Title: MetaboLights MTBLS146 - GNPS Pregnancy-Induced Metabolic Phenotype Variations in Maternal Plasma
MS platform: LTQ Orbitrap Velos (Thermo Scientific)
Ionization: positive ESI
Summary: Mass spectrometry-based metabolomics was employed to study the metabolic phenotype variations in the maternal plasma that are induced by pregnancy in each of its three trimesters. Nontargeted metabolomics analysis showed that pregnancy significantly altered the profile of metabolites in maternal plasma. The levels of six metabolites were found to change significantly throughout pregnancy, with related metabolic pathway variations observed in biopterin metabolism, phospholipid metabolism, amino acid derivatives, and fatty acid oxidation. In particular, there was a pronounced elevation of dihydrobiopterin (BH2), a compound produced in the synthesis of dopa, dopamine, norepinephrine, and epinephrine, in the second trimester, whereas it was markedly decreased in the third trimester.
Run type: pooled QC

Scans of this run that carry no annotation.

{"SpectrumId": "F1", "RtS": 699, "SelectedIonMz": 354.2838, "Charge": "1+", "Mz": [103.1402, 175.1199, 322.3181, 335.3955, 337.3686], "int": [100, 83, 1, 2, 18]}

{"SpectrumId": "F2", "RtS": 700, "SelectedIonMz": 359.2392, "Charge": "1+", "Mz": [185.2194, 197.0439, 209.2231, 285.1242, 297.3718, 299.0811, 299.6892, 312.3548, 313.2924, 315.3171, 317.1450, 327.3474, 341.3454, 343.3211], "int": [36, 4, 4, 6, 4, 100, 4, 4, 17, 13, 5, 36, 64, 6]}

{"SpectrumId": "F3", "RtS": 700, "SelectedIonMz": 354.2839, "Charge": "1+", "Mz": [103.0905, 119.0963, 163.1013, 175.1064, 322.2325, 335.3805, 336.4059, 337.2899], "int": [100, 1, 2, 82, 2, 2, 4, 19]}

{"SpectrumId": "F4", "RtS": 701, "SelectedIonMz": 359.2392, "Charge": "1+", "Mz": [185.1673, 247.2409, 261.2494, 297.0486, 299.0243, 303.1786, 309.3172, 313.1385, 315.2664, 323.3784, 327.2455, 329.2646, 331.3042, 341.3564], "int": [25, 8, 6, 8, 100, 9, 9, 9, 12, 9, 43, 7, 6, 65]}

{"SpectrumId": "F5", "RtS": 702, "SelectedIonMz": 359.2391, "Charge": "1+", "Mz": [185.2087, 285.1398, 299.0571, 303.2331, 309.3423, 313.2587, 314.3368, 315.3164, 317.2768, 323.3938, 327.2992, 331.0373, 339.1955, 341.3287], "int": [18, 4, 100, 8, 4, 12, 5, 18, 7, 5, 37, 8, 4, 52]}

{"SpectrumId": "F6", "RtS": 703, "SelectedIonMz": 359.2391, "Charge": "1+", "Mz": [167.1865, 185.0908, 247.2599, 285.0903, 299.0916, 303.3311, 313.2608, 315.3874, 323.3476, 326.6855, 327.2959, 331.2957, 341.3954, 342.3753], "int": [4, 18, 4, 6, 100, 9, 7, 12, 4, 5, 35, 6, 47, 5]}

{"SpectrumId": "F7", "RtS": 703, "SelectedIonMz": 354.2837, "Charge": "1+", "Mz": [103.1130, 163.1487, 175.0834, 310.3133, 321.3978, 322.3230, 335.2980, 337.3059], "int": [100, 1, 77, 1, 1, 1, 1, 21]}

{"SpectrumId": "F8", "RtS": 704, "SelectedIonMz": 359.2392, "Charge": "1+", "Mz": [185.1733, 247.1877, 257.1775, 275.3073, 285.1787, 299.1105, 303.3199, 309.3304, 313.3114, 314.6799, 327.2210, 329.2897, 331.3063, 341.3296], "int": [18, 3, 3, 3, 13, 100, 6, 5, 7, 4, 30, 5, 3, 35]}

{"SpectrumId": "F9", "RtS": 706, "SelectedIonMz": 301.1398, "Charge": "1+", "Mz": [161.1100, 171.0694, 189.0974, 227.2138, 245.1302, 255.2513, 256.2895, 257.2383, 258.2508, 269.1977, 271.2411, 272.2466, 282.3403, 283.2894], "int": [5, 13, 8, 8, 100, 14, 5, 11, 6, 19, 16, 8, 8, 57]}

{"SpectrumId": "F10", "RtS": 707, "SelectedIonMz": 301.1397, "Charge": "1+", "Mz": [161.1646, 171.1098, 189.1596, 241.2971, 245.1298, 255.1794, 256.2459, 257.1202, 269.1229, 271.2502, 272.2556, 273.2661, 282.2029, 283.2585], "int": [6, 15, 6, 7, 100, 13, 7, 11, 21, 14, 5, 8, 5, 55]}

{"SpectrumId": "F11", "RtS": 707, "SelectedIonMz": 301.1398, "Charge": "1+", "Mz": [145.1733, 171.0167, 173.1117, 189.0776, 217.2271, 245.0759, 256.1911, 257.2297, 269.0438, 271.1963, 273.2453, 283.3010, 285.2472, 286.3518], "int": [3, 10, 6, 4, 5, 100, 7, 12, 17, 15, 6, 46, 4, 5]}

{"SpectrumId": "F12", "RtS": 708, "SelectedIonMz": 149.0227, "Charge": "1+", "Mz": [85.0728, 90.9922, 93.0726, 105.1353, 116.9782, 119.0666, 121.0514, 129.0130, 131.1003, 135.0840, 139.1596, 144.9323], "int": [3, 1, 20, 7, 90, 16, 100, 1, 15, 4, 2, 3]}

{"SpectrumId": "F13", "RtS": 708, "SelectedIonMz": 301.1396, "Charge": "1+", "Mz": [161.1841, 171.1197, 245.1647, 256.3053, 257.2375, 265.2632, 269.1916, 271.3222, 272.2842, 273.2915, 283.2917, 284.1727, 285.2432, 286.3294], "int": [3, 11, 100, 4, 7, 5, 16, 17, 8, 9, 39, 4, 6, 3]}

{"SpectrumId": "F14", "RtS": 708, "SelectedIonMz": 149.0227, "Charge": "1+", "Mz": [79.0478, 81.1123, 85.0611, 117.0646, 119.0000, 121.0531, 122.0447, 131.1265, 133.1024, 135.1717, 144.9320], "int": [1, 4, 5, 78, 14, 100, 5, 4, 2, 1, 2]}

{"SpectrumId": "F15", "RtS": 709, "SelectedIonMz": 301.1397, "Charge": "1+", "Mz": [171.0990, 189.1031, 227.2218, 241.2034, 245.1468, 256.9384, 258.1877, 265.2998, 269.1322, 271.2132, 272.2353, 273.2396, 282.3346, 283.2984], "int": [9, 8, 3, 4, 100, 15, 4, 3, 16, 12, 7, 6, 6, 46]}

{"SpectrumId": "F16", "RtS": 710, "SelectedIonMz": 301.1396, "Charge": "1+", "Mz": [171.0640, 187.2278, 189.0547, 217.2574, 227.1922, 245.1209, 255.2103, 256.1789, 257.2648, 265.2892, 269.1996, 271.2360, 272.2931, 273.3215], "int": [16, 4, 5, 6, 5, 100, 16, 10, 9, 5, 18, 27, 8, 5]}

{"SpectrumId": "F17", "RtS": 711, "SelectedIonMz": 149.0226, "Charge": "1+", "Mz": [85.0720, 91.1062, 105.1405, 105.9693, 117.0370, 118.0396, 118.9702, 121.0721, 122.1283, 130.1725, 131.1554, 132.8563, 135.1039, 145.0351], "int": [4, 5, 4, 4, 100, 2, 34, 94, 4, 2, 12, 6, 2, 3]}

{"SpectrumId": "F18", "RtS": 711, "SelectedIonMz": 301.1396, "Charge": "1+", "Mz": [161.1585, 171.1863, 173.1218, 189.1696, 245.1339, 255.2384, 256.2891, 257.2582, 269.1190, 271.2555, 272.2488, 273.2929, 285.2322, 286.1779], "int": [6, 8, 6, 8, 100, 11, 12, 11, 16, 26, 10, 10, 5, 7]}

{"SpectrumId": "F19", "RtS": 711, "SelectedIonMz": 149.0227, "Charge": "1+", "Mz": [84.9407, 86.0186, 105.1397, 116.9486, 118.9677, 121.0816, 122.0792, 128.9816, 131.0756, 133.1415, 135.1387, 144.9820], "int": [2, 2, 7, 90, 21, 100, 2, 1, 7, 3, 1, 2]}

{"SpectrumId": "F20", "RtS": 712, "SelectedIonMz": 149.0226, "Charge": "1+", "Mz": [85.0887, 91.1183, 93.1267, 105.1210, 107.1361, 116.9480, 119.0306, 121.0400, 122.1130, 129.1589, 130.1446, 131.1027, 132.0019, 134.9632], "int": [3, 2, 16, 6, 27, 93, 22, 100, 7, 4, 2, 7, 3, 2]}

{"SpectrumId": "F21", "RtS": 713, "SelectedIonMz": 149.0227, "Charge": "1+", "Mz": [81.0607, 84.9968, 91.1055, 105.0962, 106.0259, 107.1295, 115.0428, 117.0078, 119.0504, 121.0311, 131.1102, 133.1111, 139.0831, 145.0567], "int": [8, 5, 2, 5, 2, 15, 2, 96, 30, 100, 11, 6, 2, 2]}

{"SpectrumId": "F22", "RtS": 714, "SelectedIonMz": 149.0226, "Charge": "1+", "Mz": [69.0853, 85.1001, 93.1192, 95.1011, 106.1390, 107.0712, 113.0494, 116.9843, 118.9539, 121.1034, 129.0637, 130.0633, 131.0129, 144.9605], "int": [3, 3, 18, 3, 3, 20, 3, 97, 30, 100, 3, 4, 14, 4]}

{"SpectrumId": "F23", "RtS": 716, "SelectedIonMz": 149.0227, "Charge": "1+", "Mz": [85.0334, 105.0964, 114.9031, 116.1189, 116.9651, 119.0325, 121.0329, 129.1537, 130.0998, 131.1658, 134.0995, 134.9034, 139.8594, 144.9390], "int": [4, 3, 1, 5, 100, 30, 80, 2, 4, 13, 3, 1, 2, 2]}

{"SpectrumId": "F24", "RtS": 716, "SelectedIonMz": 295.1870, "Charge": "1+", "Mz": [183.0896, 223.0169, 232.8649, 235.2307, 237.1949, 251.1586, 252.2148, 259.2555, 262.3007, 263.2271, 265.0657, 267.1683, 276.3076, 277.2768], "int": [64, 9, 82, 6, 6, 8, 6, 9, 7, 27, 13, 8, 6, 100]}

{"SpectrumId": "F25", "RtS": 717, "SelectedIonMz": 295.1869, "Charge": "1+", "Mz": [183.0576, 211.1511, 223.0531, 232.8751, 239.1457, 249.2557, 251.0744, 259.2699, 263.2575, 264.1626, 265.1397, 267.2443, 277.2867, 280.3169], "int": [64, 6, 8, 88, 5, 7, 9, 8, 23, 4, 18, 8, 100, 5]}

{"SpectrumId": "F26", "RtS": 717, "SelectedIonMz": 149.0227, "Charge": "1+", "Mz": [85.1224, 91.0351, 93.0997, 105.0905, 116.9933, 119.0632, 121.0111, 122.0405, 129.0564, 130.1164, 131.0981, 132.1179, 135.0642, 145.0341], "int": [5, 4, 13, 5, 100, 38, 97, 5, 3, 4, 15, 3, 3, 5]}

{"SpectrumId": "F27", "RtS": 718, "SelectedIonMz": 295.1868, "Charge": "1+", "Mz": [165.1678, 171.1311, 183.0896, 219.0484, 223.1315, 232.9232, 235.1661, 237.1262, 251.1496, 259.2338, 265.2436, 267.2849, 277.3317, 280.2675], "int": [5, 8, 98, 5, 7, 97, 5, 5, 10, 7, 10, 5, 100, 7]}

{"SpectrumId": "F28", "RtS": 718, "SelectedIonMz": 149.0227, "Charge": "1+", "Mz": [79.0930, 85.0817, 93.0917, 105.1367, 117.0212, 118.9688, 120.0512, 121.0653, 129.0961, 131.1151, 133.0581, 134.9675, 141.1431, 144.9570], "int": [2, 4, 21, 5, 100, 40, 2, 87, 3, 10, 2, 4, 2, 4]}

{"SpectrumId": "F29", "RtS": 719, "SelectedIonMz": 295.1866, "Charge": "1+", "Mz": [183.0901, 223.1142, 232.9108, 245.2871, 249.3080, 250.8667, 252.1993, 262.2512, 263.2855, 264.3339, 265.1685, 267.2380, 277.2684, 280.2974], "int": [100, 5, 63, 3, 3, 9, 3, 3, 16, 4, 11, 5, 56, 2]}

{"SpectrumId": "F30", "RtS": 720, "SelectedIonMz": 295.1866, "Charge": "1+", "Mz": [121.1126, 171.1951, 179.1494, 183.0194, 232.8699, 233.9871, 250.1885, 251.0629, 259.3094, 263.2815, 265.0488, 266.2696, 267.2195, 277.2590], "int": [3, 3, 3, 100, 51, 4, 3, 7, 3, 11, 10, 5, 2, 43]}

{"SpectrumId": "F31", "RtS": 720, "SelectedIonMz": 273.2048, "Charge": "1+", "Mz": [111.0653, 115.1416, 129.0172, 143.0297, 161.0598, 227.2886, 230.1463, 241.0892, 245.1243, 255.2423], "int": [5, 1, 7, 77, 100, 1, 3, 14, 1, 4]}

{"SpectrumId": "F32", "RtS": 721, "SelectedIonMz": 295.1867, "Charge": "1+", "Mz": [164.8929, 183.0439, 185.1802, 199.1863, 223.0536, 232.9289, 234.0413, 237.1786, 254.2147, 262.2514, 263.2123, 265.0182, 267.0815, 277.2899], "int": [3, 100, 3, 3, 3, 39, 3, 4, 2, 6, 11, 8, 5, 41]}

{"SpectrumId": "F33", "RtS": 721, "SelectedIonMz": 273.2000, "Mz": [111.0630, 129.0723, 143.0481, 161.0836, 227.2080, 230.1952, 241.1379, 243.1792, 245.1364, 255.3167], "int": [4, 8, 71, 100, 1, 2, 15, 1, 1, 2]}

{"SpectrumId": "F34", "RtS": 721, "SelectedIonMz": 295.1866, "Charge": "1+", "Mz": [169.1989, 183.0387, 232.9400, 233.9866, 235.2009, 235.8654, 237.0235, 251.1421, 254.2282, 263.2850, 265.1512, 267.2397, 277.1341, 277.8499], "int": [2, 100, 39, 3, 3, 3, 3, 5, 2, 16, 5, 6, 29, 3]}

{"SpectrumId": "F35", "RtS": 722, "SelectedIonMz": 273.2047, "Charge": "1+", "Mz": [111.0382, 129.1377, 143.0399, 161.0649, 162.1578, 189.1336, 228.0968, 229.1534, 241.1354, 243.1053], "int": [5, 5, 71, 100, 1, 1, 1, 1, 17, 1]}

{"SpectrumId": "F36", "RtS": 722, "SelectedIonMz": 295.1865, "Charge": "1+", "Mz": [155.1208, 170.0809, 183.0904, 221.2268, 232.8601, 237.2441, 249.3030, 251.0329, 259.3273, 263.2405, 264.3063, 265.1101, 277.3407, 279.2960], "int": [3, 3, 100, 3, 50, 2, 4, 9, 3, 14, 4, 4, 44, 3]}

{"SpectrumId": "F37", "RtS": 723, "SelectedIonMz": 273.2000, "Mz": [129.0691, 143.0807, 161.0824, 215.2143, 227.2769, 228.2754, 229.1371, 241.1523, 241.8470, 245.2410, 255.2114], "int": [5, 76, 100, 1, 1, 1, 2, 12, 1, 1, 3]}

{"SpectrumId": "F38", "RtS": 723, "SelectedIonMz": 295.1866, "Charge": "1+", "Mz": [165.1931, 183.0559, 197.2122, 199.2129, 219.0271, 223.1442, 232.8774, 251.0124, 259.0577, 263.3049, 265.3187, 267.1601, 277.3350, 279.2273], "int": [2, 100, 3, 2, 4, 3, 41, 4, 7, 11, 7, 4, 24, 3]}

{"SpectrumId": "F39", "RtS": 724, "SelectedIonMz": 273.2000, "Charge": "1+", "Mz": [111.0491, 129.1449, 143.1037, 161.1089, 215.2104, 227.1875, 228.2758, 229.1932, 230.2305, 241.1932, 243.2127, 245.2326, 255.1903], "int": [2, 5, 74, 100, 1, 1, 1, 1, 2, 14, 1, 2, 4]}

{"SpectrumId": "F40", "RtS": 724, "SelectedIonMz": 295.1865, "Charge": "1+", "Mz": [169.1286, 183.0027, 202.9860, 219.8217, 232.8114, 233.8981, 235.0775, 251.0422, 263.2714, 265.0641, 277.3137, 278.2843, 280.2796, 286.7519], "int": [4, 100, 3, 3, 67, 6, 3, 6, 10, 12, 25, 5, 4, 4]}

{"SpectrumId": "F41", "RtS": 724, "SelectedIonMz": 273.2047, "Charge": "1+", "Mz": [111.0328, 115.1534, 129.0619, 143.0307, 161.0785, 162.0842, 215.1281, 227.2432, 228.2424, 241.1667, 243.0763, 245.1238, 255.2558], "int": [4, 1, 6, 71, 100, 1, 2, 1, 2, 17, 2, 1, 3]}

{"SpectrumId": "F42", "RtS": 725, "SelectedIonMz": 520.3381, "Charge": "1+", "Mz": [185.1001, 258.1906, 337.4054, 443.3429, 502.3781, 503.0204, 503.9862], "int": [2, 2, 1, 2, 100, 79, 1]}

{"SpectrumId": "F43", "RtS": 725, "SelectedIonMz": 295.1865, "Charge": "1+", "Mz": [163.1642, 183.0295, 223.0721, 232.8430, 233.8911, 238.2480, 249.2956, 250.2500, 251.0781, 263.1968, 264.2175, 265.1235, 276.7585, 280.2039], "int": [2, 100, 5, 59, 3, 2, 5, 3, 7, 7, 2, 11, 4, 5]}

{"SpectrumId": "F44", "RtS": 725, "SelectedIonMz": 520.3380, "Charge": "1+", "Mz": [185.1239, 258.2272, 337.4172, 443.3256, 502.2978, 502.9738], "int": [3, 2, 1, 2, 61, 100]}

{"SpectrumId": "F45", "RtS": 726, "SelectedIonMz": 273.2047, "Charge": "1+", "Mz": [111.0577, 129.1517, 143.0565, 161.0511, 189.1991, 217.1259, 227.1590, 228.1776, 230.1799, 241.1647, 243.2271, 245.0826, 255.2764, 259.0499], "int": [5, 6, 75, 100, 1, 1, 2, 1, 1, 14, 2, 2, 2, 1]}

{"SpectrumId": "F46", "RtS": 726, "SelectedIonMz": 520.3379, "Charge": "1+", "Mz": [185.0793, 258.1776, 337.3827, 443.3256, 502.2990, 502.9036], "int": [2, 2, 1, 1, 75, 100]}

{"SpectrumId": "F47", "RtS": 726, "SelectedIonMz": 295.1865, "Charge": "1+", "Mz": [183.0373, 219.0282, 223.1384, 232.8713, 237.2339, 238.1725, 251.9081, 259.0799, 262.2854, 263.2278, 264.1220, 265.1236, 267.2380, 277.2584], "int": [100, 4, 4, 52, 3, 3, 6, 4, 4, 12, 4, 11, 5, 29]}

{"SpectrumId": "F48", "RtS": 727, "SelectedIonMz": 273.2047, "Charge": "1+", "Mz": [111.1144, 129.0582, 143.1025, 161.0758, 215.2455, 227.2365, 228.1991, 229.2103, 230.1868, 231.2356, 241.2084, 243.1084, 245.1601], "int": [3, 7, 80, 100, 2, 2, 2, 2, 2, 1, 20, 1, 2]}

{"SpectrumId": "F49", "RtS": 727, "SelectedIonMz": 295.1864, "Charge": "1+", "Mz": [183.0699, 223.1738, 224.1987, 232.8687, 233.9803, 235.2881, 239.2949, 251.0726, 253.1980, 263.2899, 264.3216, 265.1195, 277.2817, 279.1706], "int": [100, 4, 3, 90, 6, 4, 4, 4, 5, 12, 5, 9, 32, 4]}

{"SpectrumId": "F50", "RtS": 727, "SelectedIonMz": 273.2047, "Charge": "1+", "Mz": [129.1119, 143.0896, 161.0670, 215.2437, 227.2343, 228.1373, 229.0899, 230.1357, 231.2390, 240.1515, 241.2197, 243.1212, 245.1416], "int": [6, 80, 100, 1, 1, 2, 2, 3, 2, 2, 17, 2, 2]}

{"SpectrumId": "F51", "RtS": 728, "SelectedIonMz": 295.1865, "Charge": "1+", "Mz": [183.0520, 218.9092, 222.9835, 232.8874, 233.9940, 235.1783, 251.0067, 252.2861, 253.3029, 263.2232, 264.1900, 265.0404, 267.1456, 277.2559], "int": [100, 3, 4, 74, 6, 6, 10, 4, 4, 13, 6, 8, 7, 28]}

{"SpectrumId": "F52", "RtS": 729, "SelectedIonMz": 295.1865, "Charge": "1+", "Mz": [163.1934, 183.0151, 202.9292, 211.1402, 219.0973, 232.9102, 235.1354, 237.2812, 249.2550, 251.0596, 252.0513, 263.2956, 265.1881, 277.2925], "int": [3, 100, 3, 3, 5, 78, 8, 8, 4, 6, 4, 20, 13, 29]}

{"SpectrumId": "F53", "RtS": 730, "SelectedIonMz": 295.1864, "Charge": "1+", "Mz": [137.0658, 183.0481, 199.2224, 202.9900, 223.0977, 232.8630, 238.2647, 251.1688, 259.3276, 263.2472, 264.2684, 265.0721, 267.1139, 277.2602], "int": [3, 100, 4, 4, 6, 97, 5, 9, 3, 19, 7, 11, 7, 34]}

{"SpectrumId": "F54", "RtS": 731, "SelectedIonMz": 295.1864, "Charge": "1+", "Mz": [183.0332, 232.8728, 233.9153, 238.1489, 241.2038, 251.1212, 263.2598, 264.2039, 265.1298, 277.3417, 279.3060, 280.3048, 281.2396, 286.7940], "int": [100, 80, 4, 4, 3, 8, 11, 4, 11, 27, 4, 3, 3, 3]}

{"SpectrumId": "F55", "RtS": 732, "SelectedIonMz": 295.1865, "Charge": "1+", "Mz": [183.0529, 232.9132, 233.9381, 235.1955, 238.2224, 249.2412, 250.2547, 251.0916, 252.2551, 263.2336, 264.2698, 265.1183, 277.2680, 279.1653], "int": [87, 100, 5, 5, 3, 5, 5, 8, 4, 13, 7, 9, 29, 3]}

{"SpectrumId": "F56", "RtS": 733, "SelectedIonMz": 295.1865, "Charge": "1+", "Mz": [183.0870, 218.9749, 232.9075, 235.2132, 237.2110, 251.1228, 252.2524, 259.2383, 263.2490, 264.2588, 265.0991, 267.2443, 277.2780, 279.2709], "int": [83, 3, 100, 5, 5, 10, 4, 3, 16, 5, 14, 4, 19, 4]}

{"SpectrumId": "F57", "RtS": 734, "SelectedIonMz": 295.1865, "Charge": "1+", "Mz": [183.0298, 218.8513, 223.0283, 232.8819, 234.0402, 249.1714, 250.8306, 253.2841, 262.2414, 263.2626, 264.9039, 267.2502, 277.2772, 278.2650], "int": [66, 3, 3, 100, 7, 3, 14, 3, 4, 20, 15, 8, 20, 3]}

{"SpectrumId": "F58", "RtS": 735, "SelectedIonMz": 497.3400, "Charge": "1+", "Mz": [185.0867, 478.6690, 479.4225], "int": [4, 100, 38]}

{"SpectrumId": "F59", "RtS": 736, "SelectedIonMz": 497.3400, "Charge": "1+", "Mz": [185.1303, 478.6716, 479.5437, 480.2410], "int": [4, 100, 55, 1]}

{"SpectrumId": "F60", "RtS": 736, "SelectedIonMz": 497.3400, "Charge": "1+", "Mz": [185.1715, 258.2509, 478.7326, 479.6542, 480.3321], "int": [3, 1, 100, 49, 2]}

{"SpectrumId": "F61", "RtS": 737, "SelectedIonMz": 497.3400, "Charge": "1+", "Mz": [185.1156, 478.6651, 479.5445, 480.1892], "int": [4, 100, 47, 1]}

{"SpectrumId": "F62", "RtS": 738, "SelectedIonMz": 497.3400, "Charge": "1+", "Mz": [185.0906, 478.6721, 479.4308], "int": [3, 100, 29]}

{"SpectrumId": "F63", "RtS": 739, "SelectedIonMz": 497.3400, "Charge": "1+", "Mz": [185.1452, 478.6708, 479.5828], "int": [4, 100, 54]}

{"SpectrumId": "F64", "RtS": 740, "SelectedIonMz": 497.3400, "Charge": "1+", "Mz": [185.1380, 258.2295, 478.6881, 479.4298], "int": [4, 1, 100, 39]}

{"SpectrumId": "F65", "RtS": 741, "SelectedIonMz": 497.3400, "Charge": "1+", "Mz": [185.0917, 478.6638, 479.4223], "int": [4, 100, 37]}

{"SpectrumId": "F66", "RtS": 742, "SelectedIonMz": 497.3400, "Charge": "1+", "Mz": [184.1323, 185.1089, 258.2214, 479.4036, 480.1096], "int": [100, 8, 2, 79, 4]}

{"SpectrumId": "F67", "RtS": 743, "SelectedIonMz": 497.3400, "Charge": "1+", "Mz": [185.0694, 258.1943, 313.3538, 419.3502, 479.3298, 480.0105], "int": [11, 3, 2, 2, 100, 5]}

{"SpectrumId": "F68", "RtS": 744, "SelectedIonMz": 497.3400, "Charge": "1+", "Mz": [185.0837, 258.2126, 419.3526, 479.3588], "int": [11, 2, 2, 100]}

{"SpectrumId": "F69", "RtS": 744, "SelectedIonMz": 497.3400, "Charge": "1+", "Mz": [185.0840, 478.6572, 479.4104, 480.0530], "int": [3, 100, 37, 1]}

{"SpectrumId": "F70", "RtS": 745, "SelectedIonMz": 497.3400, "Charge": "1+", "Mz": [185.1259, 478.6721, 479.4319, 480.0938], "int": [3, 100, 41, 2]}

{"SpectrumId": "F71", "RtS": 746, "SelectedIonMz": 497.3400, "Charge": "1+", "Mz": [185.0810, 478.6527, 479.4107], "int": [3, 100, 25]}

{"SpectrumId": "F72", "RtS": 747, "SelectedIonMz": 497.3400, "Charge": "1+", "Mz": [184.1052, 185.0756, 258.2155, 419.3603, 479.3737, 479.9750], "int": [100, 8, 2, 1, 68, 4]}

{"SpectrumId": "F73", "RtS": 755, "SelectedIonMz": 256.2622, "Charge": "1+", "Mz": [86.1140, 93.0936, 125.1577, 130.1662, 149.1831, 158.1604, 163.1887, 172.1997, 186.2034, 200.2366, 214.2318, 219.2800, 238.2667, 239.2000], "int": [18, 18, 13, 100, 22, 69, 11, 77, 84, 70, 32, 9, 14, 7]}

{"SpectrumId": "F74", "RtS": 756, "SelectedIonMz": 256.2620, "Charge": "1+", "Mz": [83.1007, 85.0794, 88.0873, 95.1096, 97.0788, 102.1051, 116.1159, 130.1291, 144.1057, 158.1333, 172.1607, 186.1520, 200.1620, 214.1848], "int": [8, 8, 100, 7, 9, 94, 44, 18, 13, 16, 14, 15, 12, 6]}

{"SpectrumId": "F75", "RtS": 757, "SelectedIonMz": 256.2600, "Mz": [81.1042, 83.1001, 88.1090, 97.1221, 100.1331, 109.1407, 111.1499, 116.1264, 130.1745, 144.1392, 172.1531, 186.2192, 200.2062, 214.2611], "int": [5, 10, 100, 12, 11, 5, 4, 49, 22, 15, 16, 18, 12, 8]}

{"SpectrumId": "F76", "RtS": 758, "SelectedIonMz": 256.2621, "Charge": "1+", "Mz": [74.0429, 83.1087, 85.1076, 88.0866, 93.0970, 100.1229, 102.1279, 116.1459, 130.1693, 144.1534, 158.1786, 172.1885, 186.1426, 200.2417], "int": [5, 8, 7, 99, 4, 7, 100, 46, 20, 14, 13, 11, 15, 12]}

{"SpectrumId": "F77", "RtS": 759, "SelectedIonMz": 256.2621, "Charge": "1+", "Mz": [81.1146, 109.1381, 114.1379, 125.1694, 130.1551, 144.1799, 149.1688, 158.1997, 172.2145, 186.2408, 200.2388, 213.2382, 224.2448, 226.2252], "int": [21, 31, 17, 13, 100, 96, 21, 74, 63, 84, 66, 6, 5, 9]}

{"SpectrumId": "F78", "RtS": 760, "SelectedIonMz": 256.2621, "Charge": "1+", "Mz": [74.1035, 83.1168, 88.1152, 95.1137, 102.0981, 109.1381, 116.1423, 130.1513, 144.1379, 158.1719, 172.2026, 186.1903, 200.1023, 214.2223], "int": [5, 9, 94, 5, 100, 5, 43, 22, 14, 12, 14, 16, 14, 8]}

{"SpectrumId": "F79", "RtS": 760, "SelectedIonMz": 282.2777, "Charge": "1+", "Mz": [135.1775, 142.1768, 149.1599, 151.1955, 156.1709, 163.2025, 165.2141, 167.2018, 170.1780, 177.2115, 184.2329, 191.2102, 198.2261, 212.2487], "int": [71, 40, 100, 45, 34, 91, 40, 29, 37, 60, 40, 50, 40, 42]}

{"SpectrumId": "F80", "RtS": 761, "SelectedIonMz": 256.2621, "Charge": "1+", "Mz": [81.1048, 83.1128, 85.1080, 88.1246, 95.1316, 102.1354, 109.1392, 111.1451, 114.1397, 116.1452, 130.1368, 158.1225, 172.1726, 200.2458], "int": [5, 9, 9, 97, 5, 100, 4, 4, 5, 41, 23, 15, 16, 14]}

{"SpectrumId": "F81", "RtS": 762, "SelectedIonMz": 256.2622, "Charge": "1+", "Mz": [74.0697, 83.0987, 88.0861, 100.0514, 102.1050, 116.1303, 121.1205, 130.1312, 144.1050, 158.1347, 172.1433, 186.1369, 200.2194, 214.2071], "int": [6, 11, 100, 9, 95, 42, 6, 18, 16, 12, 17, 15, 12, 7]}

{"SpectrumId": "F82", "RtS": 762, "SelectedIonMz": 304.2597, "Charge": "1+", "Mz": [133.0703, 135.0511, 202.2229, 203.1858, 204.1277, 218.2027, 229.0008, 247.2179, 258.3045, 259.2626, 260.2589, 261.2566, 286.2880, 300.2799], "int": [49, 48, 65, 80, 41, 49, 59, 54, 100, 65, 41, 48, 53, 45]}

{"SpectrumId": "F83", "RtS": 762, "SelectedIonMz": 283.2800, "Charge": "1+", "Mz": [95.1068, 97.1035, 128.1057, 135.1280, 149.1089, 150.0895, 164.1454, 177.1908, 178.1292, 192.1927, 247.2726, 248.2969, 265.3305, 266.2952], "int": [5, 7, 6, 7, 7, 6, 6, 4, 4, 5, 26, 75, 32, 100]}

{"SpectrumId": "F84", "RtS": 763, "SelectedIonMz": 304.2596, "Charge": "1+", "Mz": [163.1674, 202.1542, 215.2562, 222.1860, 229.0258, 247.2914, 258.2246, 260.2509, 272.1265, 274.3241, 285.3493, 289.3532, 300.3434, 301.3014], "int": [64, 58, 55, 47, 65, 100, 94, 70, 57, 69, 53, 43, 86, 57]}

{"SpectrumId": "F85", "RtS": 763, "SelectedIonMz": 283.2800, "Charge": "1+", "Mz": [154.1890, 163.2058, 164.1947, 166.2181, 167.2097, 171.1576, 177.2202, 191.2368, 192.2404, 198.1968, 199.2538, 213.2651, 227.2763], "int": [36, 86, 100, 34, 33, 46, 65, 68, 66, 47, 49, 69, 69]}

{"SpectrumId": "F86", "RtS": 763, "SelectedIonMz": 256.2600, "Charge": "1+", "Mz": [74.0861, 88.1044, 93.1273, 95.0842, 100.1023, 102.1096, 116.1215, 130.1290, 144.1559, 158.1309, 172.1751, 186.2312, 200.1917, 214.2187], "int": [6, 98, 5, 6, 11, 100, 43, 20, 16, 15, 20, 17, 12, 7]}

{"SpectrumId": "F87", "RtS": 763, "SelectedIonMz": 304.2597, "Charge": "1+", "Mz": [149.1667, 203.1746, 218.1746, 221.2272, 228.9956, 233.2860, 237.2090, 256.0196, 262.2396, 272.0023, 285.2979, 287.3234, 288.2017, 299.3553], "int": [51, 50, 42, 26, 100, 37, 23, 34, 26, 74, 69, 39, 56, 45]}

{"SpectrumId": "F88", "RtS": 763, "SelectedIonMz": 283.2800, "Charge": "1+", "Mz": [95.1301, 97.1028, 109.1390, 111.1353, 128.0513, 150.1484, 156.1711, 163.1725, 164.1382, 170.1837, 177.1582, 178.1934, 247.2977, 266.3258], "int": [8, 7, 6, 5, 6, 6, 4, 6, 5, 5, 5, 4, 33, 100]}

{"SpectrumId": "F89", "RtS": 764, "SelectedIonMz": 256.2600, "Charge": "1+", "Mz": [83.0861, 85.1031, 88.0844, 95.1198, 97.1110, 102.1078, 116.1402, 130.1051, 144.1396, 158.1448, 172.1657, 186.1599, 200.1094, 214.2178], "int": [8, 7, 100, 7, 9, 92, 40, 19, 16, 15, 17, 13, 10, 10]}

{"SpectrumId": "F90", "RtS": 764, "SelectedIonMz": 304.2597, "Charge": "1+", "Mz": [132.1261, 135.1790, 202.1521, 228.9430, 233.2405, 245.3002, 247.3012, 248.3052, 259.2357, 272.3029, 273.2719, 299.2388, 300.3219, 301.2307], "int": [47, 58, 72, 53, 82, 38, 83, 35, 55, 100, 57, 35, 70, 74]}

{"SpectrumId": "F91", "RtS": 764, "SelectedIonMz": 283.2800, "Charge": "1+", "Mz": [97.1259, 111.1151, 114.1216, 135.1448, 149.0882, 150.1331, 163.1787, 164.1470, 177.1806, 178.1378, 247.2808, 248.2893, 265.3235, 266.3035], "int": [5, 4, 4, 5, 6, 5, 4, 5, 5, 4, 19, 79, 24, 100]}
